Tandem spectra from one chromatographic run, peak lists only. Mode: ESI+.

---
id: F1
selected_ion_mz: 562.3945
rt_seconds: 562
moz: [88.1129, 482.4046, 504.2139, 545.3974, 562.4011]
rel_int: [42, 4, 6, 4, 100]

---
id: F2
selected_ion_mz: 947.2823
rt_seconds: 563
moz: [59.0640, 102.1279, 865.5123, 947.2812]
rel_int: [3, 1, 1, 100]

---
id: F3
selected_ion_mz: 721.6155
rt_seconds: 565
moz: [59.0637, 88.1120, 184.0717, 451.2170, 580.5317, 595.3380, 663.5501, 663.5768, 719.3467, 721.6180]
rel_int: [5, 1, 1, 1, 11, 1, 1, 1, 1, 100]

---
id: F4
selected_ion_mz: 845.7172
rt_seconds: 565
moz: [184.0728, 277.2161, 551.4989, 561.4494, 589.4783, 617.5183, 743.6121, 758.5640, 785.6715, 787.5980, 827.7109, 828.6564, 828.6788, 845.7104]
rel_int: [2, 3, 9, 2, 26, 1, 1, 13, 1, 2, 1, 1, 1, 100]

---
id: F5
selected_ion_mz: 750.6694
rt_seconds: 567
moz: [88.1137, 449.3572, 451.3777, 453.3913, 477.3957, 479.4100, 491.4031, 493.4258, 505.4176, 507.4318, 521.4520, 523.4702, 535.4839, 549.4874, 563.5064, 575.5057, 577.5145, 603.5304, 697.5706, 715.5967, 748.2555, 750.6700]
rel_int: [24, 3, 2, 4, 2, 1, 1, 2, 1, 1, 1, 1, 1, 1, 1, 1, 1, 4, 1, 1, 1, 100]

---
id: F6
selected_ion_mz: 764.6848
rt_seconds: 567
moz: [60.0835, 88.1145, 102.1293, 184.0726, 185.0751, 186.0792, 465.3963, 467.4069, 491.4112, 493.4257, 519.4412, 547.4752, 575.5005, 577.5071, 579.5328, 581.5148, 603.5236, 663.5637, 729.6058, 729.7286, 746.7214, 764.6753]
rel_int: [1, 1, 19, 4, 1, 1, 7, 11, 11, 5, 4, 4, 13, 1, 18, 1, 1, 1, 1, 1, 1, 100]

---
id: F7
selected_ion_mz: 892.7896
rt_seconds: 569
moz: [261.2216, 263.2369, 313.2735, 527.4791, 573.4838, 575.5005, 576.5056, 577.5157, 578.5209, 579.5286, 591.4955, 592.4985, 593.5052, 594.5136, 595.5178, 601.5162, 603.5314, 605.5454, 617.5106, 618.5153, 619.5184, 621.5330, 827.6622, 839.7446, 857.7552, 874.7783, 875.7615, 892.7858]
rel_int: [2, 1, 2, 1, 10, 22, 4, 33, 2, 8, 3, 4, 10, 5, 6, 28, 12, 3, 2, 7, 10, 1, 1, 6, 80, 2, 10, 100]

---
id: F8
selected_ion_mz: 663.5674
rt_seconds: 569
moz: [88.1123, 102.1296, 135.1148, 161.1282, 189.1609, 233.2107, 243.2047, 245.2305, 257.2195, 277.2128, 277.2332, 295.2259, 369.3498, 379.3238, 381.3525, 439.1977, 439.2128, 495.2630, 551.2978, 551.3293, 562.3916, 562.4128, 576.4073, 576.4290, 589.6210, 607.3848, 607.4247, 646.5972, 661.3547, 661.4309, 663.5589]
rel_int: [1, 3, 1, 1, 1, 1, 1, 1, 1, 2, 1, 8, 19, 1, 1, 4, 1, 13, 1, 13, 6, 1, 7, 3, 1, 19, 1, 2, 1, 1, 100]

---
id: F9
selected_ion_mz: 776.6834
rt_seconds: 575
moz: [88.1130, 133.0865, 177.1093, 184.0708, 264.2712, 280.2623, 475.3866, 477.3958, 479.4049, 479.4306, 489.3923, 502.4937, 503.4068, 505.4219, 507.4417, 519.4474, 520.4971, 521.4486, 531.4487, 537.4910, 549.4848, 549.5083, 575.4990, 575.5353, 577.5129, 589.5286, 591.3532, 603.5325, 603.5553, 716.4656, 716.5023, 758.7359, 759.5770, 776.6754]
rel_int: [9, 1, 2, 3, 8, 1, 2, 3, 3, 1, 2, 5, 3, 1, 1, 3, 2, 1, 2, 1, 1, 1, 5, 1, 2, 2, 3, 5, 1, 2, 1, 23, 2, 100]

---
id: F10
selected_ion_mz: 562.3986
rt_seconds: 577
moz: [60.0861, 69.0728, 88.1128, 102.1251, 109.0980, 149.0542, 172.1386, 341.2124, 465.3774, 482.4278, 562.3975]
rel_int: [1, 1, 23, 2, 1, 1, 1, 1, 1, 1, 100]

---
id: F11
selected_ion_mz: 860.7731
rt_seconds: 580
moz: [88.1136, 100.1141, 123.1137, 184.0712, 313.2741, 339.2905, 479.3859, 545.4655, 549.4828, 561.4442, 561.4799, 563.4548, 573.4844, 575.4965, 576.5086, 577.5161, 579.5203, 580.5248, 587.4645, 590.4696, 591.5127, 601.5089, 603.5316, 629.5528, 713.5256, 759.5676, 801.5465, 825.6649, 842.7535, 843.6782, 843.7125, 843.7623, 845.6857, 857.9838]
rel_int: [28, 4, 3, 7, 11, 4, 3, 5, 100, 6, 3, 4, 10, 61, 3, 47, 6, 7, 12, 3, 3, 18, 45, 3, 4, 11, 5, 9, 5, 7, 25, 9, 4, 13]

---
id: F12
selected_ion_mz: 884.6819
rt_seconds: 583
moz: [59.0633, 184.0732, 547.4803, 551.4896, 565.4968, 569.4435, 573.4799, 575.4855, 587.4484, 599.4739, 613.4721, 783.6477, 797.5913, 867.7025, 881.8973]
rel_int: [14, 5, 8, 5, 10, 7, 7, 6, 6, 5, 8, 8, 4, 100, 5]

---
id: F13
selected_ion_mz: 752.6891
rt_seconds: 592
moz: [88.1135, 89.1144, 313.2723, 339.2970, 341.3047, 367.3174, 425.3850, 451.4205, 453.4225, 453.4485, 479.4510, 717.6702, 735.6638, 752.6886]
rel_int: [22, 1, 3, 1, 2, 1, 2, 2, 2, 1, 8, 28, 6, 100]

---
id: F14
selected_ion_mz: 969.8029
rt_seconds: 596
moz: [293.2265, 311.2351, 313.2719, 314.2750, 623.4985, 624.5025, 626.5140, 649.5210, 650.5208, 695.4990, 696.4971, 952.7345]
rel_int: [3, 5, 5, 2, 58, 100, 2, 3, 6, 5, 17, 21]

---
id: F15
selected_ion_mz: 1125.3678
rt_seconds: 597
moz: [88.1119, 184.0656, 900.7439, 951.7312, 1125.3654]
rel_int: [18, 3, 7, 2, 100]

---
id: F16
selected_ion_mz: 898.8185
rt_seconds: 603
moz: [261.2211, 262.2246, 263.2351, 264.2388, 337.2721, 338.2773, 339.2864, 340.2917, 549.4832, 550.4903, 551.4932, 574.4888, 575.4960, 576.5036, 577.5070, 578.5184, 579.5247, 597.4829, 598.4879, 599.4956, 600.5035, 601.5078, 602.5191, 603.5229, 604.5324, 605.5405, 624.5052, 625.5079, 626.5180, 627.5229, 653.5360, 863.7338, 880.7480, 881.7447, 895.8912]
rel_int: [3, 2, 3, 2, 2, 2, 2, 1, 1, 3, 3, 2, 4, 5, 6, 1, 2, 11, 32, 62, 83, 100, 32, 37, 2, 2, 4, 6, 3, 4, 1, 10, 3, 94, 2]

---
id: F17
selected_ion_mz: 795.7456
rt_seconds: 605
moz: [493.4238, 494.4254, 495.4369, 496.4414, 521.4551, 522.4571, 523.4698, 524.4736, 535.4686, 536.4708, 537.4830, 538.4883, 549.4851, 550.4885, 551.5009, 552.5016, 577.5141, 578.5184, 605.5455, 606.5532, 778.7028]
rel_int: [10, 16, 34, 60, 45, 100, 33, 68, 2, 4, 3, 5, 41, 82, 7, 20, 14, 39, 3, 15, 4]

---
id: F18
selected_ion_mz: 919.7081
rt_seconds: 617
moz: [88.1135, 89.1170, 102.1283, 613.8895, 614.8894, 615.8865, 903.7296, 919.7071]
rel_int: [15, 2, 1, 5, 10, 1, 1, 100]

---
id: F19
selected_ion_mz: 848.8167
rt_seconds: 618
moz: [237.2204, 239.2360, 263.2359, 265.2516, 313.2728, 339.2888, 547.4685, 549.4826, 551.4998, 561.4861, 573.6642, 575.4983, 577.5135, 589.5142, 603.5303, 813.7274, 831.7375, 846.0562]
rel_int: [2, 2, 2, 3, 3, 1, 3, 93, 51, 1, 1, 100, 72, 2, 47, 1, 11, 3]

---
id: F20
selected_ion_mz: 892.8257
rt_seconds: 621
moz: [59.0637, 88.1138, 323.0943, 552.5242, 575.5027, 576.4912, 577.5107, 578.4896, 579.5356, 619.5145, 827.6619, 857.6985, 875.7010, 892.8187]
rel_int: [1, 13, 1, 1, 1, 1, 1, 1, 1, 1, 4, 2, 1, 100]

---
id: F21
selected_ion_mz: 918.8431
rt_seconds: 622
moz: [88.1136, 612.8793, 613.8883, 614.8907, 918.8383]
rel_int: [47, 6, 67, 10, 100]

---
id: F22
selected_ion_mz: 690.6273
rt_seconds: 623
moz: [135.1160, 147.1169, 148.1202, 149.1311, 161.1307, 162.1363, 175.1464, 176.1522, 189.1627, 190.1673, 203.1795, 204.1818, 215.1775, 216.1822, 219.2076, 233.2229, 234.2289, 243.2114, 244.2117, 248.2443, 258.2301, 259.2379, 260.2439, 288.2736, 369.3499, 370.3532, 371.3572, 673.5792]
rel_int: [2, 3, 1, 1, 3, 2, 2, 1, 1, 1, 1, 1, 1, 1, 1, 1, 1, 2, 2, 1, 1, 1, 1, 1, 54, 100, 63, 3]

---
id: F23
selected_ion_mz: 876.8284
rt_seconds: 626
moz: [263.2369, 264.2398, 265.2520, 313.2748, 314.2782, 339.2880, 551.5006, 552.5043, 553.5089, 573.4852, 574.4899, 575.4999, 576.5045, 577.5121, 578.5198, 579.5234, 580.5348, 581.5374, 601.5161, 602.5198, 603.5260, 604.5351, 605.5377, 841.7488, 859.7627, 873.9863]
rel_int: [2, 2, 2, 2, 1, 1, 1, 2, 2, 2, 6, 24, 50, 100, 48, 51, 5, 5, 16, 54, 89, 4, 6, 4, 22, 3]

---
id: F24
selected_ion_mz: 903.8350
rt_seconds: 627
moz: [263.2359, 264.2409, 265.2485, 340.2897, 576.5042, 577.5113, 578.5159, 579.5227, 580.5256, 599.5029, 600.5032, 601.5101, 602.5157, 603.5249, 604.5307, 605.5385, 606.5424, 607.5538, 608.5560, 628.5320, 629.5404, 630.5433, 868.7726, 885.7784, 886.7818, 900.9230]
rel_int: [2, 2, 2, 2, 4, 10, 13, 13, 10, 3, 17, 37, 60, 85, 100, 75, 62, 4, 3, 7, 19, 19, 8, 4, 64, 3]

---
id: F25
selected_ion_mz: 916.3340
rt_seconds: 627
moz: [610.8700, 611.8752, 612.8818, 613.8879, 614.8922, 916.3335]
rel_int: [6, 53, 48, 20, 3, 100]

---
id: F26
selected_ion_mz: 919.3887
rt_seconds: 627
moz: [612.8789, 613.8876, 614.8914, 615.8958]
rel_int: [5, 60, 100, 8]

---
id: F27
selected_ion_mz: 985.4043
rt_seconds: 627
moz: [88.1138, 89.1167, 102.1294, 981.6661, 985.4047]
rel_int: [11, 1, 6, 1, 100]

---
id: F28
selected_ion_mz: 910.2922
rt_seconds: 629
moz: [88.1130, 102.1293, 103.1293, 161.1281, 315.2681, 431.0948, 577.5190, 577.5338, 588.5250, 599.4793, 603.5207, 605.8378, 606.8428, 606.8887, 607.8471, 608.8502, 608.8740, 609.8544, 610.8677, 610.8904, 611.8492, 611.8729, 611.8955, 612.8875, 627.5148, 627.5398, 653.5505, 831.5319, 905.7538, 910.2879]
rel_int: [1, 3, 1, 1, 1, 2, 3, 1, 1, 2, 4, 14, 17, 3, 21, 8, 2, 11, 2, 8, 3, 2, 1, 3, 7, 6, 2, 4, 50, 100]

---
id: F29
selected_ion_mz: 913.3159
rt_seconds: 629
moz: [201.1598, 264.2657, 269.2249, 287.2346, 327.2851, 565.5165, 579.5094, 579.5375, 589.5153, 591.5294, 592.5276, 593.5472, 599.4793, 607.8588, 608.8563, 609.8651, 610.8669, 611.5009, 611.8738, 612.8823, 613.5142, 613.8832, 613.8971, 614.6277, 625.5129, 627.5327, 630.6130, 632.6265, 639.5296, 640.5310, 894.8561, 895.7380, 895.7757, 896.7690, 896.7933, 913.3096]
rel_int: [1, 2, 2, 2, 1, 2, 1, 2, 2, 25, 3, 5, 1, 1, 17, 22, 17, 6, 11, 7, 4, 3, 1, 1, 8, 4, 1, 3, 7, 1, 5, 1, 7, 2, 1, 100]

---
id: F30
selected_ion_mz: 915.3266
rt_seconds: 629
moz: [263.2305, 279.2659, 353.3052, 587.5009, 589.5181, 591.5213, 592.5363, 593.5407, 599.4956, 601.5150, 602.5052, 602.5218, 603.5288, 609.8567, 609.8900, 610.8699, 611.8729, 612.8815, 613.8856, 615.5289, 616.5329, 617.5441, 618.5519, 627.5174, 627.5438, 629.5424, 630.5419, 634.6312, 641.5499, 643.5438, 879.7648, 896.8586, 897.7680, 897.8101, 898.7828, 915.3250]
rel_int: [1, 1, 1, 2, 3, 2, 2, 1, 4, 19, 1, 2, 3, 2, 1, 25, 28, 17, 6, 24, 4, 25, 4, 2, 1, 5, 1, 1, 2, 1, 1, 1, 4, 2, 1, 100]

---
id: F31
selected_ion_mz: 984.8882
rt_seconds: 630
moz: [88.1130, 100.1125, 102.1282, 984.8832]
rel_int: [4, 1, 12, 100]

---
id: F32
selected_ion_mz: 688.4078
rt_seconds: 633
moz: [89.0604, 125.1284, 133.0849, 149.1339, 161.1336, 171.1055, 177.1131, 265.1702, 369.3495, 397.2142, 397.2521, 415.2386, 415.2631, 459.2784, 483.3577, 503.3033, 671.4877, 688.4178]
rel_int: [8, 3, 8, 3, 2, 11, 18, 4, 100, 9, 7, 4, 2, 2, 2, 53, 15, 7]

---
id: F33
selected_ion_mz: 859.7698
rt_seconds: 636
moz: [313.2692, 339.2915, 369.3500, 414.1831, 509.4907, 537.5232, 538.5226, 559.4946, 562.5176, 563.5433, 564.5471, 575.5002, 577.5156, 579.5306, 586.5204, 600.4984, 603.5323, 605.5510, 758.5664, 772.5922, 841.7601, 842.7681, 859.7669]
rel_int: [1, 1, 1, 1, 1, 1, 1, 1, 2, 1, 1, 7, 29, 13, 2, 1, 22, 1, 4, 1, 3, 2, 100]

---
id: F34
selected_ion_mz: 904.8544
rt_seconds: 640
moz: [263.2358, 264.2399, 265.2497, 575.4982, 576.5021, 577.5120, 578.5187, 579.5226, 580.5326, 581.5388, 601.5146, 602.5184, 603.5242, 604.5341, 605.5394, 606.5500, 607.5543, 608.5649, 609.5682, 629.5474, 630.5496, 631.5566, 633.5692, 869.7827, 887.7913, 901.9295]
rel_int: [2, 2, 2, 16, 7, 16, 8, 10, 4, 4, 18, 56, 84, 69, 100, 48, 62, 2, 3, 3, 13, 33, 2, 4, 26, 3]

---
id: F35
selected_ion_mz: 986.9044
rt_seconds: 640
moz: [88.1131, 100.1123, 102.1281, 986.8992]
rel_int: [4, 1, 15, 100]

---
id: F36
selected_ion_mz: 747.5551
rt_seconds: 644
moz: [102.1305, 109.1037, 135.1149, 147.1189, 149.1324, 161.1312, 175.1468, 184.0695, 215.1735, 229.1949, 243.2087, 247.2432, 257.2268, 313.2908, 319.1941, 369.3497, 379.2140, 730.4974, 747.5522]
rel_int: [1, 1, 1, 2, 2, 1, 1, 1, 1, 1, 1, 1, 2, 1, 23, 24, 8, 1, 100]

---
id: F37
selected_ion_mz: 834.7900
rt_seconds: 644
moz: [184.0718, 533.4894, 535.5057, 537.5193, 547.4667, 561.5198, 563.5345, 565.5487, 575.4977, 577.5120, 589.5501, 603.5262, 774.5747, 817.7550, 834.7851]
rel_int: [3, 4, 8, 100, 2, 84, 4, 1, 21, 4, 5, 1, 2, 12, 81]

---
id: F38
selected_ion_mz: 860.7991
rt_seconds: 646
moz: [537.5210, 559.5034, 561.5190, 561.7341, 563.5356, 565.5514, 573.4854, 575.4987, 577.5193, 587.5361, 589.5510, 591.5718, 601.5156, 603.5308, 759.5609, 800.5826, 843.7722, 860.7952]
rel_int: [4, 11, 30, 1, 66, 19, 3, 5, 1, 22, 4, 1, 13, 4, 2, 2, 19, 100]

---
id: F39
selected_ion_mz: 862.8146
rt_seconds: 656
moz: [535.5029, 537.5156, 561.5201, 563.5356, 565.5516, 575.5002, 577.5163, 589.5511, 591.5684, 603.5310, 605.5482, 617.5848, 845.7859, 862.8152]
rel_int: [1, 1, 34, 45, 100, 10, 3, 46, 4, 16, 2, 1, 15, 87]

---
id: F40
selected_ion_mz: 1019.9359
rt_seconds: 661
moz: [102.1277, 161.1323, 243.2097, 257.2246, 369.3515, 559.4207, 560.3885, 649.5895, 737.6940, 937.8087, 961.7916, 961.8290, 1002.8683, 1019.9407]
rel_int: [2, 1, 1, 1, 28, 1, 1, 1, 3, 70, 2, 3, 1, 100]

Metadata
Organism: Rattus norvegicus
Study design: Plasma metabolomics of rats selected for high or low response to training (HRT, LRT) or high or low intrinsic running capacity (HCR, LCR). Aged rats were trained or left untrained, and young, mature and old animals were compared.
Sample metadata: sex: Male; treatment: untrained control; time: 14 week of age; strain: high capacity runner (HCR); method: RP LC-QTOF; material: plasma
Study: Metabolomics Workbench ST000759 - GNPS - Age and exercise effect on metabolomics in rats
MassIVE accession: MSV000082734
